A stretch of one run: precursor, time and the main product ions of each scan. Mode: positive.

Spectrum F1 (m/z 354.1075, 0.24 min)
143.019[262]
161.027[382]
169.035[252]
174.041[353]
185.029[544]
187.045[416]
203.040[424]
221.049[270]
245.050[999]
247.049[359]
257.053[252]
263.060[799]
264.060[255]
305.075[378]

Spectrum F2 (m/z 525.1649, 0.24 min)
174.045[450]
183.048[962]
184.073[621]
192.055[424]
245.049[351]
255.072[462]
263.058[563]
264.076[399]
305.071[999]
306.073[241]
345.104[499]
347.080[380]
354.108[422]
365.091[505]

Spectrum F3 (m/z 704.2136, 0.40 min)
145.049[61]
163.060[188]
272.065[37]
281.071[29]
325.112[80]
353.092[63]
362.096[459]
363.099[38]
365.105[999]
366.108[68]

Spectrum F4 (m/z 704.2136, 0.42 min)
145.049[56]
163.060[199]
272.064[40]
281.070[30]
325.113[59]
343.125[24]
353.092[78]
362.097[440]
363.099[41]
365.105[999]
366.109[68]

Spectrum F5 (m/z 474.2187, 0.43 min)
86.098[432]
116.033[194]
132.101[999]
132.168[76]
133.114[72]
134.044[226]
145.050[184]
147.081[69]
164.064[112]
178.005[79]
246.076[70]
276.133[92]
279.062[78]
283.034[80]

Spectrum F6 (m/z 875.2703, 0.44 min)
353.091[36]
362.097[999]
363.100[87]
533.154[113]
533.659[39]

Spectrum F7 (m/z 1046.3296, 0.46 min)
163.059[50]
325.117[55]
343.125[46]
353.092[21]
362.096[999]
363.100[75]
364.092[27]
365.106[99]
533.155[386]
533.657[159]
534.155[64]
534.658[22]

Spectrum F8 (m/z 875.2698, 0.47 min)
353.095[41]
362.096[999]
363.098[79]
364.093[24]
533.153[123]
533.657[51]

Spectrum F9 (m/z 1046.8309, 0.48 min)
163.060[74]
325.113[66]
343.123[48]
362.096[999]
363.097[84]
364.090[47]
365.105[176]
366.112[21]
533.154[490]
533.656[204]
534.156[104]
704.211[25]
704.712[26]

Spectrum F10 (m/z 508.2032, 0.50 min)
102.045[39]
120.081[999]
120.109[54]
121.083[86]
131.045[49]
145.050[46]
149.059[58]
163.058[57]
166.086[690]
167.085[65]
264.077[45]
362.094[65]
365.103[325]
366.109[40]

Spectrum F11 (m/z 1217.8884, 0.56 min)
325.110[52]
343.121[58]
360.148[58]
362.097[999]
362.148[27]
363.099[70]
365.105[108]
381.081[25]
533.154[762]
533.658[266]
534.157[163]
534.660[24]
704.210[76]
704.721[44]

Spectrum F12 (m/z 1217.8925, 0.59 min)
204.085[41]
325.114[68]
343.123[85]
360.149[65]
362.095[999]
363.101[96]
365.106[63]
533.154[867]
533.655[421]
534.159[159]
704.211[118]
704.709[82]
705.230[40]
876.298[45]

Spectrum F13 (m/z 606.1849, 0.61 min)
191.037[182]
200.043[272]
263.055[102]
264.067[605]
272.068[200]
273.078[88]
279.042[97]
281.068[315]
353.089[189]
354.078[72]
362.099[999]
363.102[162]
365.100[118]
435.119[90]

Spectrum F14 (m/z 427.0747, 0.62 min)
98.973[110]
135.001[113]
177.010[102]
189.006[223]
200.044[124]
207.014[142]
213.007[192]
219.020[165]
237.031[214]
261.029[837]
262.024[111]
279.039[999]
280.043[110]
362.094[99]

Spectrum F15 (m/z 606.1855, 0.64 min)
150.050[72]
200.045[290]
237.033[73]
263.054[109]
264.068[365]
272.063[300]
279.038[97]
281.068[115]
321.046[322]
344.093[109]
353.093[280]
362.097[999]
365.108[106]
435.126[426]

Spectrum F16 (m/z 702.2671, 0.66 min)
145.049[137]
163.060[310]
191.038[26]
200.044[35]
263.061[38]
272.066[98]
281.069[47]
325.114[123]
343.124[39]
344.088[27]
353.093[132]
362.097[999]
363.096[59]
365.107[99]

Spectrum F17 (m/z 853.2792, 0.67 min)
104.107[28]
168.072[29]
186.074[68]
204.086[143]
362.100[36]
365.101[53]
366.135[83]
492.124[37]
508.162[38]
511.165[999]
512.169[221]
513.163[56]
521.063[27]
565.135[33]

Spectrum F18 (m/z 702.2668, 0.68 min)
127.041[40]
145.049[104]
163.060[382]
164.065[34]
191.038[53]
263.058[57]
272.066[110]
281.071[108]
325.115[105]
344.087[33]
353.090[193]
362.097[999]
363.099[70]
365.105[141]

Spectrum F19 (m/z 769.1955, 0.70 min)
163.062[118]
261.024[263]
277.037[76]
279.040[476]
321.050[536]
365.102[242]
381.070[75]
427.077[602]
432.088[72]
483.105[999]
484.111[225]
603.140[409]
604.156[188]
622.021[92]

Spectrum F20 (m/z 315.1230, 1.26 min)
77.041[59]
105.033[309]
106.039[55]
124.054[73]
149.061[999]
150.063[163]
175.025[66]
213.109[52]
219.048[48]
231.951[52]
236.900[52]
240.952[50]
247.087[49]
278.211[79]

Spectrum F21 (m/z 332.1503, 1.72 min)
105.035[180]
116.985[59]
135.006[49]
149.058[999]
150.063[94]
162.027[49]
170.024[50]
211.067[56]
241.046[48]
251.895[48]
268.884[51]
299.056[59]
299.998[52]
312.879[48]

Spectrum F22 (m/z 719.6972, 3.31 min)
113.070[304]
136.077[360]
183.148[999]
184.150[257]
197.163[279]
199.072[370]
199.109[350]
477.220[286]
575.923[501]
576.260[412]
583.333[343]
588.006[278]
649.368[292]
715.732[337]

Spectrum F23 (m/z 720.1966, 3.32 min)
115.087[319]
175.121[340]
183.151[999]
199.072[342]
211.144[369]
217.082[296]
431.300[369]
575.926[467]
588.680[352]
591.274[393]
622.019[299]
692.382[371]
692.719[402]
694.286[393]

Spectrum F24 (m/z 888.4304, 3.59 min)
120.077[118]
129.107[73]
183.150[358]
189.120[97]
191.121[74]
211.146[423]
219.119[101]
282.150[68]
286.177[999]
287.183[136]
385.240[182]
674.322[67]
725.945[59]
842.909[65]

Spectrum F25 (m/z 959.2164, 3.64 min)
171.110[49]
183.149[363]
189.121[45]
197.126[47]
211.144[371]
286.175[999]
287.179[182]
288.179[49]
385.242[113]
788.126[45]
830.375[51]
858.403[65]
858.905[83]
888.174[66]

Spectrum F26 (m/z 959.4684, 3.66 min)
183.148[295]
184.154[63]
189.124[145]
211.147[129]
212.146[56]
286.177[999]
286.322[51]
287.181[153]
385.241[77]
494.261[54]
601.604[49]
609.948[62]
752.327[65]
826.722[52]

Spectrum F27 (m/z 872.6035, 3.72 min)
157.136[169]
183.149[300]
184.154[81]
185.130[126]
189.121[85]
198.083[81]
211.143[238]
244.093[89]
254.157[71]
286.177[999]
287.179[122]
340.144[56]
779.638[55]
859.167[55]

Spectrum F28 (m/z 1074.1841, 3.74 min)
183.151[181]
185.137[47]
211.143[177]
244.091[101]
252.130[64]
284.165[56]
286.176[999]
287.179[101]
385.244[41]
506.286[44]
887.316[40]
978.787[51]
979.123[59]
979.802[56]

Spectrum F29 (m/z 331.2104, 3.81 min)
105.033[450]
149.059[999]
150.064[120]
163.990[68]
201.081[67]
207.019[68]
209.064[81]
229.076[75]
244.095[73]
247.090[129]
264.970[68]
290.921[65]
313.203[246]
331.212[170]

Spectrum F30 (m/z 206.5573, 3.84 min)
98.987[558]
105.037[553]
151.089[531]
155.036[999]
158.010[473]
184.008[441]
191.054[643]
198.011[574]

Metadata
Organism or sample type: Homo sapiens
Mass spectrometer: maXis
Sample: material: breast milk; clinical group: healthy; extract: methanol-water (4:1); method: positive ESI, C18 RP-UPLC, maXis Impact, 5 uL injection
Accession: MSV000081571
